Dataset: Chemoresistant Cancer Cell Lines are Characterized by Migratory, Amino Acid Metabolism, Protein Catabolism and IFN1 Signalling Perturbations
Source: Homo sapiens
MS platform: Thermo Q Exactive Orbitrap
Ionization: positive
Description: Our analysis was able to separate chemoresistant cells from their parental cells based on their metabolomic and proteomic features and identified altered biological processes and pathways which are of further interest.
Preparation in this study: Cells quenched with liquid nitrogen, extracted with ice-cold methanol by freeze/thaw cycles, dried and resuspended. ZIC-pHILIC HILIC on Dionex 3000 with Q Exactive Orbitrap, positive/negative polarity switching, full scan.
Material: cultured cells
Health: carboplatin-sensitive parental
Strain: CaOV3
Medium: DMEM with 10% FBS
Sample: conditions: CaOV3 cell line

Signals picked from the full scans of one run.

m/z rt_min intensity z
238.9147 5.78 1.3e6 -
772.6184 5.78 1.3e6 -
246.2426 5.80 4.4e6 -
232.1352 5.80 1.5e6 -
232.1163 5.80 1.3e6 -
146.9684 5.80 1.2e6 -
457.1554 5.80 1.1e6 -
194.8858 5.81 5.3e6 -
124.0525 5.81 1.4e6 -
409.2926 5.81 1.1e6 -
374.7491 5.83 1.3e6 -
232.1921 5.83 1.2e6 -
305.1245 5.84 1.5e6 -
123.0675 5.84 1.0e6 -
234.1598 5.87 2.7e6 -
148.0428 5.89 2.0e6 -
412.7827 5.89 1.6e6 -
85.0285 5.92 1.5e6 -
325.8490 5.94 4.4e6 -
168.0656 5.94 1.5e6 -
370.7532 5.94 1.1e6 -
328.8419 5.95 4.4e6 -
285.8161 5.95 2.0e6 -
145.0030 5.98 1.9e6 -
144.9615 5.98 1.6e6 -
416.7791 6.01 1.9e6 -
144.9597 6.04 2.0e6 -
85.0285 6.04 1.4e6 -
369.2998 6.04 1.3e6 -
144.9667 6.06 1.5e6 -
323.8508 6.07 3.4e6 -
184.0606 6.09 1.6e6 -
145.0051 6.09 1.5e6 -
232.1150 6.09 1.2e6 -
461.6844 6.13 1.1e6 -
372.7503 6.15 1.9e6 -
242.1000 6.16 2.0e6 -
417.7747 6.18 5.7e6 -
85.0286 6.19 1.4e6 -
377.0454 6.19 1.0e6 -
419.7730 6.19 1.0e6 -
144.9592 6.34 1.3e6 -
414.7810 6.37 2.6e6 -
585.4887 6.37 1.8e6 -
276.1959 6.37 1.5e6 -
85.0283 6.39 1.1e6 -
558.4539 6.40 4.0e6 -
587.4889 6.43 3.0e6 -
145.0017 6.52 1.5e6 -
559.4569 6.54 1.4e6 -
557.4572 6.54 1.0e6 -
144.9641 6.54 1.0e6 -
682.5736 6.59 2.1e6 -
508.7064 6.60 1.3e6 -
686.5702 6.62 9.4e5 -
130.1592 6.63 1.1e6 -
383.2175 6.65 1.9e6 1
503.7138 6.65 1.2e6 -
500.7133 6.66 5.0e6 1
257.1496 6.66 2.0e6 -
85.0284 6.66 1.0e6 -
591.6440 6.75 4.5e6 1
595.6404 6.75 3.3e6 -
505.7119 6.75 1.3e6 -
345.2445 6.75 1.3e6 -
429.2639 6.75 1.0e6 -
167.1432 6.77 5.3e6 1
506.7079 6.77 4.6e6 -
203.1642 6.77 4.0e6 -
149.1326 6.77 1.9e6 -
589.6455 6.77 1.7e6 -
362.2710 6.80 1.3e6 -
400.2441 6.81 2.2e6 -
684.5719 6.81 1.6e6 -
773.5038 6.81 9.9e5 -
430.2608 6.84 3.2e6 -
373.3141 6.84 1.9e6 -
597.6387 6.86 1.2e6 -
336.1807 6.89 9.5e5 -
412.3107 6.90 1.3e6 -
435.2895 6.90 1.2e6 -
413.3069 6.92 5.5e6 -
220.1908 6.93 6.2e6 1
370.2955 6.93 1.3e6 -
448.3445 6.95 3.5e6 1
395.2966 6.96 1.2e6 -
447.3478 6.96 1.2e6 -
144.9703 6.96 1.2e6 -
429.3362 6.98 1.8e6 -
414.3103 6.98 1.7e6 -
259.2203 6.98 1.3e6 -
85.0284 6.98 9.3e5 -
610.3867 6.99 1.4e6 -
496.3400 7.04 3.4e6 1
305.1049 7.04 1.0e6 -
494.3247 7.05 1.9e6 -
771.5054 7.05 1.1e6 -
438.2985 7.07 9.9e5 -
244.1906 7.08 5.4e6 -
239.1390 7.08 4.2e6 -
701.4943 7.08 3.4e6 1
226.1803 7.08 3.3e6 -
344.2795 7.08 2.6e6 -
428.3524 7.08 2.3e6 -
467.3486 7.08 1.7e6 -
113.3348 7.08 1.6e6 -
461.8572 7.08 1.5e6 -
480.3091 7.08 1.3e6 -
524.2990 7.08 1.3e6 -
724.5689 7.08 1.0e6 -
475.3259 7.10 4.9e6 1
243.0878 7.10 2.4e6 -
680.5719 7.10 2.0e6 -
450.3214 7.10 1.8e6 -
195.1229 7.10 1.7e6 -
468.3085 7.10 1.5e6 -
100.1124 7.11 2.3e6 -
420.3315 7.11 1.4e6 -
326.3780 7.13 6.7e6 1
209.1650 7.13 2.7e6 -
230.1748 7.13 2.3e6 -
281.1497 7.13 1.9e6 -
233.1387 7.13 1.9e6 -
272.2333 7.13 1.9e6 -
279.1341 7.13 1.9e6 -
403.3056 7.13 1.8e6 -
216.1597 7.13 1.7e6 -
905.6775 7.13 1.5e6 -
214.1076 7.13 1.4e6 -
462.3590 7.13 1.1e6 -
510.1362 7.14 6.7e6 1
274.1075 7.14 6.3e6 -
168.1231 7.14 4.4e6 -
231.1702 7.14 1.6e6 -
377.0450 7.14 1.4e6 -
232.1176 7.14 1.3e6 -
202.0864 7.16 6.2e6 -
211.1079 7.16 5.0e6 -
236.1857 7.16 3.8e6 -
374.1708 7.16 3.2e6 -
161.0710 7.16 3.1e6 -
258.0795 7.16 2.4e6 -
136.0619 7.16 1.9e6 -
354.1440 7.16 1.5e6 -
238.0839 7.16 1.5e6 -
526.3743 7.16 1.3e6 -
277.1183 7.17 6.6e6 -
545.2074 7.17 6.6e6 -
252.1441 7.17 6.3e6 -
279.0911 7.17 5.8e6 -
304.2999 7.17 5.6e6 -
243.1338 7.17 5.3e6 -
217.1071 7.17 4.3e6 -
393.2606 7.17 3.8e6 -
709.1190 7.17 3.6e6 -
235.1177 7.17 3.5e6 -
413.2877 7.17 3.3e6 -
652.1523 7.17 3.1e6 -
726.1453 7.17 3.0e6 -
466.2012 7.17 2.9e6 -
283.1221 7.17 2.6e6 -
91.0546 7.17 2.3e6 -
313.1188 7.17 2.3e6 -
188.1283 7.17 1.9e6 -
186.1126 7.17 1.8e6 -
452.1851 7.17 1.7e6 -
88.7649 7.17 1.4e6 -
120.0808 7.17 1.0e6 -
244.2636 7.17 1.0e6 -
174.0546 7.19 6.6e6 -
810.1799 7.19 5.8e6 1
190.1075 7.19 5.0e6 -
105.0337 7.19 4.3e6 -
150.0585 7.19 4.1e6 -
237.1346 7.19 3.9e6 -
138.0550 7.19 3.7e6 -
298.3468 7.19 3.5e6 -
161.0922 7.19 3.5e6 -
273.0908 7.19 2.5e6 -
160.0969 7.19 2.3e6 -
176.0718 7.19 2.0e6 -
172.0969 7.19 1.9e6 -
139.0979 7.19 1.8e6 -
246.1351 7.19 1.6e6 -
91.0519 7.19 1.3e6 -
128.0707 7.19 1.3e6 -
174.1126 7.19 1.3e6 -
290.1023 7.20 5.7e6 -
168.0897 7.20 4.7e6 -
599.4017 7.20 3.0e6 -
97.0398 7.20 3.0e6 -
174.0762 7.20 1.8e6 -
119.0605 7.20 1.7e6 -
164.0820 7.20 1.1e6 -
85.0284 7.22 4.3e6 -
226.0038 7.22 1.7e6 -
199.9879 7.22 1.4e6 -
305.3033 7.22 1.4e6 -
272.1855 7.22 1.2e6 -
123.0706 7.23 3.7e6 -
